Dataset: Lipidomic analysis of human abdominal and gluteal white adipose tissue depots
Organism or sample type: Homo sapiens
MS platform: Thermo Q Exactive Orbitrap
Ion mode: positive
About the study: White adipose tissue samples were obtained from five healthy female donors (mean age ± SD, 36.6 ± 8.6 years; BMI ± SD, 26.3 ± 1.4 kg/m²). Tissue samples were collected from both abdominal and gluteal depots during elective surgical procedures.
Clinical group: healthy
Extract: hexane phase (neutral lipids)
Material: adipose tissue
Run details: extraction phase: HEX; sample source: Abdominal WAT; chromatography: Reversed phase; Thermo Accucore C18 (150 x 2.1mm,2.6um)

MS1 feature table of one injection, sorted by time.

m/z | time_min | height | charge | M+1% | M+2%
425.3663 | 12.36 | 7.7e4 | - | - | -
490.3761 | 12.36 | 7.1e4 | - | - | -
550.5575 | 12.40 | 5.3e5 | - | - | -
939.7645 | 12.40 | 3.2e5 | 1 | 59 | -
671.4875 | 12.40 | 2.9e5 | - | - | -
934.8099 | 12.40 | 2.9e5 | 1 | 61 | -
524.5419 | 12.40 | 2.2e5 | - | - | -
666.5327 | 12.40 | 1.9e5 | - | - | -
598.5416 | 12.40 | 1.0e5 | - | - | -
577.4827 | 12.49 | 2.5e5 | - | - | -
662.5738 | 12.49 | 2.5e5 | - | - | -
667.5307 | 12.49 | 1.6e5 | - | - | -
908.7929 | 12.49 | 1.6e5 | - | - | -
703.5455 | 12.49 | 9.8e4 | - | - | -
514.3775 | 12.49 | 8.2e4 | - | - | -
378.9013 | 12.49 | 7.1e4 | - | - | -
631.4928 | 12.53 | 1.8e6 | 1 | 40 | 8
654.5691 | 12.53 | 5.6e5 | 1 | 42 | -
647.4662 | 12.53 | 4.8e5 | 1 | 37 | -
699.5980 | 12.53 | 8.5e4 | - | - | -
426.8430 | 12.53 | 8.3e4 | - | - | -
452.2352 | 12.53 | 8.1e4 | - | - | -
377.3272 | 12.53 | 7.9e4 | - | - | -
600.5217 | 12.62 | 1.4e6 | - | - | -
605.4771 | 12.62 | 8.6e5 | 1 | 43 | -
578.5238 | 12.62 | 8.1e4 | - | - | -
837.7735 | 12.62 | 7.8e4 | - | - | -
597.4873 | 12.67 | 4.3e5 | - | - | -
529.4633 | 12.67 | 4.3e5 | - | - | -
624.5580 | 12.67 | 3.4e5 | - | - | -
629.5137 | 12.67 | 2.5e5 | - | - | -
281.2119 | 12.67 | 7.4e4 | - | - | -
257.1371 | 12.67 | 7.3e4 | - | - | -
259.1911 | 12.67 | 6.9e4 | - | - | -
711.5980 | 12.67 | 6.9e4 | - | - | -
284.9109 | 12.67 | 6.9e4 | - | - | -
922.2932 | 12.71 | 5.4e5 | 1 | 91 | 75
657.5085 | 12.76 | 1.7e6 | 1 | 51 | -
678.5685 | 12.76 | 9.3e5 | - | - | -
683.5239 | 12.76 | 5.8e5 | - | - | -
603.4979 | 12.76 | 5.2e5 | 1 | 43 | -
673.4824 | 12.76 | 4.9e5 | 1 | 45 | -
738.6260 | 12.76 | 4.7e5 | 1 | 53 | -
680.5836 | 12.76 | 3.9e5 | 1 | 48 | -
598.5424 | 12.76 | 3.7e5 | - | - | -
743.5817 | 12.76 | 2.8e5 | 1 | 59 | -
568.4291 | 12.76 | 1.9e5 | - | - | -
699.4983 | 12.76 | 1.7e5 | - | - | -
754.6200 | 12.76 | 8.4e4 | - | - | -
461.8303 | 12.76 | 7.9e4 | - | - | -
717.5659 | 12.80 | 2.1e5 | - | - | -
725.6135 | 12.80 | 9.5e4 | - | - | -
712.6101 | 12.85 | 3.0e5 | 1 | 52 | -
795.6134 | 12.85 | 2.6e5 | 1 | 48 | -
644.5637 | 12.85 | 1.5e5 | - | - | -
768.7062 | 12.85 | 7.8e4 | - | - | -
289.2745 | 12.85 | 7.2e4 | - | - | -
790.6576 | 12.89 | 4.0e5 | 1 | 57 | -
769.5974 | 12.89 | 2.8e5 | 1 | 50 | -
577.4821 | 12.89 | 2.8e5 | - | - | -
429.3739 | 12.89 | 1.3e5 | - | - | -
290.8673 | 12.89 | 1.2e5 | - | - | -
319.2850 | 12.89 | 8.7e4 | - | - | -
880.8274 | 12.89 | 8.5e4 | - | - | -
492.8856 | 12.89 | 8.0e4 | - | - | -
704.5841 | 12.93 | 8.6e5 | 1 | 51 | -
614.5368 | 12.93 | 3.9e5 | 1 | 40 | -
714.5896 | 12.93 | 3.2e5 | 1 | 56 | -
619.4931 | 12.93 | 1.8e5 | - | - | -
916.7985 | 12.93 | 9.8e4 | - | - | -
490.8708 | 12.93 | 9.7e4 | - | - | -
391.1081 | 12.93 | 9.4e4 | - | - | -
536.1673 | 12.93 | 9.4e4 | - | - | -
709.8268 | 12.93 | 8.7e4 | - | - | -
446.8891 | 12.93 | 7.8e4 | - | - | -
561.1110 | 12.93 | 6.9e4 | - | - | -
419.3530 | 12.98 | 1.3e6 | 1 | 29 | -
531.4790 | 12.98 | 1.1e6 | 1 | 35 | -
764.6419 | 12.98 | 5.7e5 | 1 | 49 | -
562.5211 | 12.98 | 5.3e5 | 1 | 34 | -
793.6761 | 12.98 | 9.6e4 | - | - | -
433.3328 | 12.98 | 9.6e4 | - | - | -
818.7251 | 12.98 | 8.0e4 | - | - | -
486.3802 | 12.98 | 7.6e4 | - | - | -
301.9010 | 12.98 | 7.6e4 | - | - | -
315.2539 | 12.98 | 7.6e4 | - | - | -
454.8667 | 12.98 | 7.6e4 | - | - | -
558.4031 | 12.98 | 7.1e4 | - | - | -
307.8575 | 12.98 | 7.1e4 | - | - | -
328.3582 | 12.98 | 7.0e4 | - | - | -
441.2989 | 13.02 | 3.8e5 | - | - | -
417.3468 | 13.02 | 1.0e5 | - | - | -
385.1550 | 13.02 | 9.2e4 | - | - | -
342.8696 | 13.02 | 8.2e4 | - | - | -
461.3653 | 13.02 | 8.2e4 | - | - | -
495.8352 | 13.02 | 7.6e4 | - | - | -
396.9077 | 13.02 | 7.5e4 | - | - | -
446.3490 | 13.02 | 7.1e4 | - | - | -
730.5997 | 13.07 | 1.5e5 | - | - | -
427.8477 | 13.07 | 9.4e4 | - | - | -
349.0610 | 13.07 | 9.1e4 | - | - | -
411.1201 | 13.07 | 8.9e4 | - | - | -
415.1069 | 13.07 | 8.5e4 | - | - | -
709.5416 | 13.11 | 4.7e5 | 1 | 45 | -
591.3983 | 13.11 | 3.3e5 | - | - | -
530.5164 | 13.11 | 1.4e5 | - | - | -
702.5385 | 13.11 | 1.0e5 | - | - | -
728.6070 | 13.11 | 8.5e4 | - | - | -
725.5171 | 13.16 | 1.5e5 | - | - | -
546.8329 | 13.16 | 8.8e4 | - | - | -
412.8543 | 13.16 | 8.8e4 | - | - | -
452.2352 | 13.16 | 8.4e4 | - | - | -
253.1805 | 13.16 | 8.1e4 | - | - | -
479.2632 | 13.16 | 7.7e4 | - | - | -
678.5689 | 13.20 | 1.0e6 | 1 | 42 | -
699.4976 | 13.20 | 1.9e5 | - | - | -
706.5977 | 13.20 | 1.5e5 | - | - | -
394.3027 | 13.20 | 1.4e5 | - | - | -
442.3028 | 13.20 | 1.1e5 | - | - | -
766.6937 | 13.20 | 8.3e4 | - | - | -
385.8741 | 13.20 | 6.6e4 | - | - | -
683.5246 | 13.24 | 6.5e5 | 1 | 47 | -
408.2314 | 13.24 | 8.8e4 | - | - | -
640.5534 | 13.29 | 2.4e5 | 1 | 41 | -
645.5085 | 13.29 | 1.7e5 | - | - | -
742.6214 | 13.33 | 1.3e5 | - | - | -
808.6677 | 13.33 | 1.1e5 | - | - | -
768.6364 | 13.33 | 9.8e4 | - | - | -
603.5362 | 13.38 | 8.5e5 | 1 | 38 | -
687.5360 | 13.38 | 8.3e5 | - | - | -
666.6043 | 13.38 | 8.1e5 | 1 | 46 | -
728.5823 | 13.38 | 6.1e5 | 1 | 73 | -
711.5152 | 13.38 | 5.3e5 | - | - | -
733.5389 | 13.38 | 4.4e5 | - | - | -
621.5471 | 13.38 | 2.8e5 | - | - | -
698.5946 | 13.38 | 2.8e5 | 1 | 48 | -
596.6107 | 13.38 | 2.6e5 | - | - | -
703.5481 | 13.38 | 2.1e5 | - | - | -
818.1904 | 13.38 | 1.9e5 | 1 | 75 | 69
703.5101 | 13.38 | 1.9e5 | - | - | -
756.6397 | 13.38 | 1.8e5 | - | - | -
385.2109 | 13.38 | 1.1e5 | - | - | -
782.6517 | 13.42 | 1.8e5 | - | - | -
493.3516 | 13.42 | 1.8e5 | - | - | -
838.7497 | 13.42 | 1.1e5 | - | - | -
272.9451 | 13.42 | 9.9e4 | - | - | -
339.2899 | 13.47 | 1.8e6 | 1 | 25 | -
649.4818 | 13.47 | 9.4e5 | 1 | 41 | 15
683.5013 | 13.47 | 7.8e5 | - | - | -
690.6040 | 13.47 | 4.1e5 | - | - | -
341.3057 | 13.47 | 3.4e5 | - | - | -
692.5839 | 13.47 | 2.3e5 | - | - | -
655.3371 | 13.47 | 1.5e5 | - | - | -
779.6603 | 13.47 | 1.4e5 | - | - | -
804.6731 | 13.47 | 1.3e5 | - | - | -
420.3198 | 13.47 | 1.2e5 | - | - | -
783.6132 | 13.47 | 1.2e5 | - | - | -
411.1731 | 13.47 | 1.1e5 | - | - | -
459.3034 | 13.47 | 1.0e5 | - | - | -
259.1911 | 13.47 | 9.2e4 | - | - | -
404.3018 | 13.47 | 9.2e4 | - | - | -
432.3330 | 13.47 | 8.8e4 | - | - | -
364.3429 | 13.47 | 8.3e4 | - | - | -
860.5971 | 13.47 | 7.8e4 | - | - | -
661.5206 | 13.51 | 1.7e6 | 1 | 45 | -
313.2742 | 13.51 | 1.7e6 | 1 | 19 | -
685.4995 | 13.51 | 1.5e6 | 1 | 41 | -
656.5648 | 13.51 | 9.9e5 | - | - | -
703.5694 | 13.51 | 7.3e5 | - | - | -
698.6149 | 13.51 | 6.8e5 | - | - | -
595.5313 | 13.51 | 6.4e5 | - | - | -
702.4902 | 13.51 | 3.8e5 | - | - | -
666.5683 | 13.51 | 3.8e5 | 1 | 41 | -
753.4879 | 13.51 | 3.1e5 | - | - | -
675.4710 | 13.51 | 3.0e5 | - | - | -
677.4961 | 13.51 | 2.9e5 | - | - | -
671.5231 | 13.51 | 2.0e5 | 1 | 69 | -
529.4628 | 13.51 | 1.8e5 | - | - | -
1007.7910 | 13.51 | 1.8e5 | - | - | -
760.4485 | 13.51 | 1.3e5 | - | - | -
522.3862 | 13.51 | 1.1e5 | - | - | -
798.6832 | 13.51 | 9.6e4 | - | - | -
757.5935 | 13.51 | 9.5e4 | - | - | -
674.4131 | 13.55 | 9.9e4 | - | - | -
879.7493 | 13.55 | 9.3e4 | - | - | -
755.6600 | 13.55 | 9.0e4 | - | - | -
549.9192 | 13.60 | 1.0e5 | - | - | -
328.3582 | 13.60 | 8.9e4 | - | - | -
429.2615 | 13.60 | 8.6e4 | - | - | -
586.5424 | 13.64 | 1.2e6 | - | - | -
607.4719 | 13.64 | 4.7e5 | - | - | -
551.5048 | 13.64 | 2.6e5 | - | - | -
635.5120 | 13.64 | 2.6e5 | - | - | -
717.5646 | 13.64 | 9.8e4 | - | - | -
446.3487 | 13.64 | 8.1e4 | - | - | -
811.6451 | 13.69 | 1.9e5 | 1 | 55 | -
352.2468 | 13.69 | 1.3e5 | - | - | -
725.6123 | 13.69 | 1.0e5 | - | - | -
997.3128 | 13.74 | 3.0e5 | - | - | -
785.6284 | 13.74 | 2.8e5 | 1 | 52 | -
